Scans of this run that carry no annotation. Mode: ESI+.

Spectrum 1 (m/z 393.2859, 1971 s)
95.0842:4 123.1159:6 149.0211:100 150.0246:94 151.0256:44 155.0086:13 167.0313:13 168.0351:10 169.0360:8 192.9456:4 217.0145:6 219.1709:10 337.0179:11 393.2910:45

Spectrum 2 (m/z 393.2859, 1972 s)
113.0429:31 114.0768:17 149.0275:64 149.9573:61 150.9385:36 166.9543:12 168.9624:9 262.0712:27 263.0750:29 279.1273:15 280.1336:74 281.1146:100 375.2480:20 393.2870:17

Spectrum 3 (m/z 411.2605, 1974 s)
125.1304:6 175.0127:100 217.0145:6 231.0744:95 327.0728:17 329.2369:3 355.1975:28 369.1190:5 411.2623:3

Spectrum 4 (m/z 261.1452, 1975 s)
135.1144:57 149.0208:100 161.0624:38 187.0757:40 201.1606:48 221.0213:37 224.1275:43 239.0740:42 243.1300:47 243.1705:70

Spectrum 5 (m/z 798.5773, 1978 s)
184.0786:12 208.0710:26 543.3475:12 592.7011:100 613.4443:13 659.0284:25 680.4857:15 712.4894:15 739.5665:16 740.6284:35 755.0911:18 755.8976:13 781.5320:75 782.4678:27

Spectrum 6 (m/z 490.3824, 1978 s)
100.1107:100 222.9733:4 223.9745:14 224.9752:12 488.2143:3

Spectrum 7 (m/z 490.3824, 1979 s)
317.1826:7 329.3325:6 349.9634:8 377.0693:7 378.4436:8 390.3625:6 391.3761:100 401.2433:7 430.3565:14 433.5096:7 472.2696:34 473.3781:32 481.4517:6 488.1860:12

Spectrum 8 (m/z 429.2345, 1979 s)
98.9828:100 149.0426:3 208.9499:52 318.9172:9 341.0132:6 359.0229:8 370.9579:5 371.9507:3

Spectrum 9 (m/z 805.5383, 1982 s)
184.0729:3 413.2157:53 414.2542:100 415.2988:58 522.3470:3 620.6358:51 661.7028:5 662.4913:14 745.2826:3 769.7343:3 770.6577:6 787.0142:3 788.0348:18 788.7291:40

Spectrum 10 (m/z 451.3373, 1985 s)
239.1288:11 245.0467:53 255.0985:9 366.0657:8 375.1898:7 377.2009:9 389.2513:8 391.3128:26 392.2052:51 393.0294:8 395.0652:55 415.4451:8 433.3181:100 434.2948:26

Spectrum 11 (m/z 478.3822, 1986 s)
369.2111:14 371.8654:11 375.3358:16 378.9380:11 391.2354:81 393.0157:13 418.2221:20 422.2831:21 434.4222:15 435.1333:11 460.2021:60 461.3589:83 468.8496:11 478.3870:100

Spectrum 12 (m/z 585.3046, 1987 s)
194.9799:100 267.1035:7 327.2042:5 371.2344:7 413.1881:11 525.2380:20 527.3049:5 541.4750:5 542.2360:8 550.4119:4 566.5708:5 567.4614:28 568.4456:15 576.3183:5

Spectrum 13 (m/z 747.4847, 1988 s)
184.0140:100 185.0512:5 193.1977:3 649.6223:7 650.6010:9 659.5070:3 662.0990:5 671.3840:3 674.0869:6 684.4478:3 717.6630:5 728.7687:6 729.6476:3 730.5238:3

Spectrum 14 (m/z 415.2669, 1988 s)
171.0027:11 172.0060:8 189.0128:25 190.0163:16 191.0181:3 301.1366:36 302.1402:84 303.1428:30 415.2661:100

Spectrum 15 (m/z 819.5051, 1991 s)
605.7311:42 638.1368:22 695.5962:28 732.4515:45 736.1250:26 760.0828:45 777.4028:59 783.2495:31 787.5948:35 797.5101:35 801.4331:100 802.2788:36 803.2167:24 810.2871:28

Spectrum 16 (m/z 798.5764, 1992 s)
184.1045:23 407.9563:18 542.2162:18 580.3770:21 591.7054:77 614.1246:15 711.5603:33 737.4963:15 738.1766:29 739.5072:49 740.4620:19 755.5530:14 780.6406:100 782.3060:18

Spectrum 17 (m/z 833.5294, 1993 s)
184.0499:5 219.1662:11 355.0377:8 486.3491:8 542.4384:5 686.3911:16 704.3698:100 713.3210:6 742.4985:9 746.5525:46 759.6816:5 760.4426:11 815.6246:16 816.5453:10

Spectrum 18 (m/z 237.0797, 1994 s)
116.9664:100 134.9767:12 152.9870:3 195.0331:86 237.0803:3

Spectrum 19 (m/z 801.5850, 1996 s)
184.1208:41 411.1767:19 481.4094:26 489.1930:16 601.5520:17 699.2327:17 702.9957:22 717.1689:24 727.4871:21 742.5035:19 743.4020:20 745.4343:20 783.5070:100 784.5365:29

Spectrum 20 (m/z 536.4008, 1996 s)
104.1057:100 124.9981:27 149.0427:16 166.0601:3 167.0527:3 181.0234:37 184.0706:62 221.0811:3 240.0959:38 281.0471:17 299.0573:21 344.9716:8 415.0291:3 536.3994:81

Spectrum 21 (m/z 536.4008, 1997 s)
181.0355:5 184.1176:3 240.0542:12 281.0293:23 395.3679:3 476.3166:5 477.2453:3 501.3552:2 503.0871:35 504.1362:4 518.4714:22 519.1584:100 520.1271:24

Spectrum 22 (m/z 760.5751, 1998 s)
184.0038:80 281.0516:4 299.1512:43 431.0858:3 485.4203:78 496.2519:4 505.2218:8 575.5210:10 617.4579:43 619.4843:3 675.1168:3 675.8458:3 742.5125:12 743.5875:100

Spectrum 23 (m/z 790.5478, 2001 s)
184.0159:15 597.2375:5 604.5864:5 605.6384:100 613.2487:6 642.5334:7 660.7190:5 670.4725:8 705.5468:6 708.9467:5 731.7214:9 732.3477:5 759.9563:6 772.6781:20

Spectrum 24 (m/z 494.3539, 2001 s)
155.0082:4 322.3420:100 340.3525:37 420.3175:10 476.3423:13 494.3524:12

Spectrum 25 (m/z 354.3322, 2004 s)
103.0870:16 109.1223:14 137.1110:12 175.0610:58 193.1666:8 214.2152:8 231.0428:100 248.2712:10 267.0555:41 270.3202:7 310.1922:10 326.3665:11 336.2408:28 337.3779:36

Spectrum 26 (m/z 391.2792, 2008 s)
113.0933:28 148.9551:80 167.0011:16 261.0220:36 279.1031:100

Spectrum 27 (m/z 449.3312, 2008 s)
243.0988:24 376.8830:15 389.2907:51 390.1199:15 393.0874:24 396.2469:12 397.8870:11 404.6545:47 407.2944:16 413.3627:43 417.3326:16 419.3969:15 431.2535:100 432.2308:33

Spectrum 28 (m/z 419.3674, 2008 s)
93.0533:27 97.0997:13 99.1156:6 101.0582:27 105.0532:7 111.1150:9 115.0736:30 117.0682:10 119.0686:22 131.0683:100 133.0839:48 149.0210:30 149.0784:97 167.0890:42

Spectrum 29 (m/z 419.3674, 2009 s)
115.0173:6 127.1513:12 131.0001:20 132.9961:12 149.0121:56 167.0490:38 275.1082:21 293.1739:11 309.2368:30 327.2951:54 345.3548:17 371.3116:7 383.3148:8 401.3304:100

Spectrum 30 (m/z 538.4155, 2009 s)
104.1056:100 124.9980:4 167.9772:7 184.0705:20 495.2743:2 538.4139:43

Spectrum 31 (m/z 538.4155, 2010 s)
168.0081:15 281.1048:6 283.0434:9 418.1845:5 442.7422:5 477.3343:13 478.2072:7 479.3235:16 480.3550:7 503.3195:8 505.0587:36 520.4777:48 521.2150:100 522.3079:9

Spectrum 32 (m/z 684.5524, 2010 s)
97.0997:7 111.1150:7 117.0892:10 133.0841:100 149.0427:17 177.1094:22 191.1404:7 221.0812:16 225.0396:13 239.0907:8 285.0042:13 341.0124:28 355.0648:21 359.0231:44

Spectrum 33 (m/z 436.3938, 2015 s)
95.1286:3 98.9829:100 124.9985:8 129.8450:2 184.0716:6 208.9476:4 210.9470:12 212.9441:9 228.9921:2 284.2212:2 338.9058:2 405.3433:3 413.2604:4 428.3513:3

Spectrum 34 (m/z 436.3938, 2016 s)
210.8875:5 229.0525:7 321.9973:7 322.9019:25 323.8660:22 324.9197:26 325.8972:5 378.0854:7 380.2672:7 391.2914:100 400.2206:10 412.9629:8 418.3659:24 419.3603:32

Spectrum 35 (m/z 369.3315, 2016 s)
95.0843:7 97.1000:3 109.0996:9 123.1147:4 135.1147:7 147.1145:8 149.1301:4 161.1300:8 175.1459:4 243.2063:3 259.2385:3 287.2701:3 324.3214:49 327.0732:100

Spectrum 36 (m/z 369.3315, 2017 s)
85.0311:81 189.2303:10 233.2516:8 243.2974:8 267.2541:100 283.3070:12 285.2668:56 309.1975:10 313.1641:20 324.1907:26 327.0459:59 339.3837:37 351.2323:46 352.1603:7

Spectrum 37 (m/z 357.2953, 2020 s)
115.0373:24 128.9516:3 227.9220:14 237.9185:2 267.9636:30 287.0034:7 298.8419:6 316.8535:100 317.8542:5 326.8486:24 339.0057:2 357.2919:5

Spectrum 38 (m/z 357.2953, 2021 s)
113.0927:5 115.0585:31 133.0711:17 185.1598:5 202.2481:4 223.1484:4 227.1040:26 245.1102:100 296.2466:6 313.1253:9 315.0903:10 339.1490:38 340.1172:24 348.8876:8

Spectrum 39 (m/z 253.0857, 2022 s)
108.9251:44 116.9664:33 123.1151:8 126.9356:11 132.9610:16 150.9539:14 150.9715:9 168.9816:100 192.9998:18 195.0331:35 211.0267:11 229.9202:60 235.2008:9 239.9158:15

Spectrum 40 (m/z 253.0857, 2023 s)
137.1465:4 147.1197:4 151.1442:6 169.0114:7 175.0397:11 176.9832:6 193.0232:41 195.0555:100 197.2174:5 207.2379:7 210.9664:81 217.2150:10 225.2079:5 235.1224:89

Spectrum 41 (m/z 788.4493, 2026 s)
184.0078:80 582.4495:10 603.5306:100 664.4333:9 674.4711:24 679.5278:13 702.8829:18 729.5717:18 730.5033:62 739.5115:12 746.1637:18 770.5315:43 771.5060:20 781.2726:10

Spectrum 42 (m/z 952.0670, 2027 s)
549.5903:12 613.3146:16 670.5406:6 691.8373:9 812.5060:6 865.6857:8 866.8025:14 890.1356:8 894.0018:9 907.9515:7 921.6147:6 933.6798:20 935.0958:100 935.7794:6

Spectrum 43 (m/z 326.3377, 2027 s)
153.0677:1 224.9755:2 233.0326:2 251.0430:1 256.2598:12 266.0022:1 266.9853:3 326.3372:100

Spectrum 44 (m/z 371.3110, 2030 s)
101.0584:15 111.0426:35 116.9665:14 129.0529:40 147.0630:9 195.0332:100 268.9460:8 310.9924:9 329.0023:10 353.0407:4 371.3091:3

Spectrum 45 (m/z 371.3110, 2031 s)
111.0389:3 128.9896:19 146.9646:20 241.1022:29 259.1193:100 328.9291:6 353.1860:3 355.0662:3

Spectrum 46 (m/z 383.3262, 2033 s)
95.0844:4 109.0998:3 145.0992:2 147.1147:2 157.0990:4 159.1144:3 175.1093:10 189.1247:3 205.1921:2 253.1915:3 271.2016:3 325.2835:2 365.3152:27 383.3260:100

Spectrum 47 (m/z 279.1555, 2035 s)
145.1826:5 149.0448:42 166.9964:31 177.1872:4 205.1067:100 207.0432:6 219.0885:6 220.1877:4 236.9996:7 237.9276:5 243.1853:7 251.1537:9 261.1717:41 262.1895:9

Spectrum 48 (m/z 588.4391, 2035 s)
101.0584:26 111.0424:30 115.0735:5 129.0528:27 157.1200:3 171.1348:3 183.0987:5 201.1090:31 313.2327:100

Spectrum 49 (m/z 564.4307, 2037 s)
104.1057:100 124.9982:3 133.0841:2 152.1047:4 184.0706:17 503.2788:2 564.4301:41

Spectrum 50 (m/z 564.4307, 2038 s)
252.2633:11 371.0626:8 392.3401:4 477.3907:7 479.3509:5 502.5847:4 503.2835:14 504.4583:10 506.3648:5 519.9232:7 545.9053:5 546.5428:35 547.3325:100 548.4343:5

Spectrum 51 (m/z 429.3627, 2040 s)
98.9829:100 149.0423:2 208.9500:54 318.9178:9 341.0134:9 359.0234:12 361.9569:4 370.9574:11 371.9534:6

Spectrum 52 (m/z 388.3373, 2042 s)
262.1870:6 267.2619:5 303.0760:6 312.1234:6 318.2836:6 328.0701:8 329.0534:5 335.3134:6 342.9243:7 347.0643:9 350.1018:5 370.2552:27 371.2025:100 379.7394:8

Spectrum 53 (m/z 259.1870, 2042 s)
92.1259:35 100.1273:37 146.9993:37 156.9578:47 168.0014:30 172.1613:35 201.1564:36 217.0156:86 241.1555:100

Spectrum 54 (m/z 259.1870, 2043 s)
101.1218:4 127.9795:4 128.9681:21 147.0694:100 147.9428:5 155.0316:8 161.1859:5 185.0488:8 201.1113:5 203.0518:4 217.0361:8 231.1375:5 241.0153:49 241.8845:7

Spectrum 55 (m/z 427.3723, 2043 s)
95.0846:3 101.0583:58 111.0425:100 123.1158:2 129.0527:59 147.0631:7 284.0505:2 297.7974:2 301.1370:3 385.2858:5

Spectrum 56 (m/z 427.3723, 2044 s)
110.9751:2 129.0582:12 269.1427:100 287.1227:27 367.2155:4 409.1882:6 410.1859:4 418.6906:2

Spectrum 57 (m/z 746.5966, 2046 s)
184.0141:100 219.1191:19 220.1910:11 547.4822:10 561.6980:8 605.6638:15 661.1692:9 673.4871:5 686.5557:4 687.5267:4 702.3715:4 703.4470:4 728.5940:32 729.6205:27

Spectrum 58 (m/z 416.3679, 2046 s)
111.0430:2 119.0839:100 129.0530:2 133.0836:2 296.3269:26 298.3416:5

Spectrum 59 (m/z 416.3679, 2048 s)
298.3521:2 370.1314:3 371.3393:100 380.3254:2 381.3014:3 398.3736:8 399.3473:12 407.8208:6

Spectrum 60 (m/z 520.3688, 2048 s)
133.0840:3 155.0082:5 348.3575:100 366.3679:49 446.3326:14 502.3575:24 520.3674:23

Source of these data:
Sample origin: Homo sapiens
MS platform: LTQ Orbitrap Velos
Treatment: mock infection
Material: cultured lung cells, lipid extract
Method: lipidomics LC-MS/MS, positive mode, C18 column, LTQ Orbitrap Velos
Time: 12 h
Strain: Calu-3
Extract: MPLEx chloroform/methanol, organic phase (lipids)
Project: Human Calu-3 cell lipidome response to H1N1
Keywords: omics, lipidomics, H7N9
